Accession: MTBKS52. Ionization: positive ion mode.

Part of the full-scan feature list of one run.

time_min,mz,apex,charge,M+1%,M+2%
0.18,158.961,7.0e1,-,-,-
0.58,158.963,6.3e1,-,-,-
0.70,213.914,2.6e2,-,-,-
0.70,111.008,2.5e2,-,-,-
0.70,112.006,2.5e2,-,-,-
0.70,225.988,1.4e2,-,-,-
0.70,128.019,1.3e2,-,-,-
0.70,151.037,1.0e2,-,-,-
0.70,202.969,7.8e1,-,-,-
0.70,444.828,6.8e1,-,-,-
0.71,182.960,3.2e2,-,-,-
0.71,200.972,2.5e2,-,-,-
0.71,254.941,2.0e2,-,-,-
0.71,640.879,1.7e2,-,-,-
0.71,641.874,1.5e2,-,-,-
0.71,184.961,1.5e2,-,-,-
0.71,638.876,1.4e2,-,-,-
0.71,382.923,1.4e2,-,-,-
0.71,671.823,1.4e2,-,-,-
0.71,639.876,1.3e2,-,-,-
0.71,669.830,1.1e2,-,-,-
0.71,670.826,9.9e1,-,-,-
0.71,384.924,9.8e1,-,-,-
0.71,268.949,9.8e1,-,-,-
0.71,414.885,9.3e1,-,-,-
0.71,383.930,8.1e1,-,-,-
0.71,201.974,7.4e1,-,-,-
0.72,223.987,3.5e2,-,-,-
0.72,140.961,2.5e2,-,-,-
0.72,114.988,1.4e2,-,-,-
0.72,224.991,1.2e2,-,-,-
0.72,299.899,9.5e1,-,-,-
0.72,231.926,9.0e1,-,-,-
0.72,183.965,8.0e1,-,-,-
0.72,214.918,7.9e1,-,-,-
0.72,255.944,6.2e1,-,-,-
0.73,112.969,9.8e1,-,-,-
0.77,526.749,4.1e2,-,-,-
0.77,442.791,3.1e2,-,-,-
0.77,444.795,1.6e2,-,-,-
0.77,694.671,1.4e2,-,-,-
0.77,610.713,1.2e2,-,-,-
0.77,510.774,1.1e2,-,-,-
0.77,276.872,9.7e1,-,-,-
0.78,542.722,9.7e2,-,-,-
0.78,274.872,3.7e2,-,-,-
0.78,528.753,1.7e2,-,-,-
0.78,190.912,1.4e2,-,-,-
0.78,358.834,1.2e2,-,-,-
0.78,780.628,9.4e1,-,-,-
0.78,1200.411,7.0e1,-,-,-
0.78,376.805,6.2e1,-,-,-
0.79,380.762,3.5e2,-,-,-
0.79,868.552,1.5e2,-,-,-
0.79,1126.430,8.4e1,-,-,-
0.79,1040.469,7.4e1,-,-,-
0.79,1134.423,6.7e1,-,-,-
0.79,1216.384,6.4e1,-,-,-
0.79,1034.495,6.2e1,-,-,-
0.79,206.877,1.8e3,-,-,-
0.79,292.844,1.0e3,-,-,-
0.79,122.921,1.0e3,-,-,-
0.79,458.762,8.1e2,1,7,49
0.79,544.722,5.8e2,-,-,-
0.79,208.884,5.6e2,-,-,-
0.79,632.639,3.0e2,-,-,-
0.79,124.923,2.4e2,-,-,-
0.79,374.806,1.9e2,-,-,-
0.79,546.719,1.4e2,-,-,-
0.79,880.557,1.3e2,-,-,-
0.79,294.843,1.3e2,-,-,-
0.79,207.890,8.7e1,-,-,-
0.80,212.844,4.0e2,-,-,-
0.81,112.896,2.8e2,-,-,-
0.82,222.028,2.4e2,-,-,-
0.84,174.890,1.7e2,-,-,-
0.84,184.072,1.6e2,-,-,-
0.84,305.134,8.4e1,-,-,-
0.85,258.108,1.2e2,-,-,-
0.85,186.018,1.1e2,-,-,-
0.85,130.046,4.4e2,1,10,-
0.85,102.054,1.2e2,-,-,-
0.86,147.074,3.1e2,-,-,-
0.86,104.070,1.6e2,-,-,-
0.87,215.018,1.2e2,-,-,-
0.88,219.025,1.9e2,-,-,-
0.90,455.110,6.2e2,1,18,-
0.90,138.053,3.0e2,-,-,-
0.91,293.059,7.6e2,-,-,-
0.92,263.014,5.1e2,-,-,-
0.92,161.094,7.7e1,-,-,-
0.93,127.039,2.6e2,-,-,-
0.93,489.190,1.3e2,-,-,-
0.93,1578.967,6.2e1,-,-,-
0.94,543.122,1.1e3,1,22,15
0.94,276.116,4.4e2,-,-,-
0.94,335.060,3.5e2,-,-,-
0.94,343.121,3.4e2,-,-,-
0.94,705.170,3.2e2,-,-,-
0.94,145.050,2.1e2,-,-,-
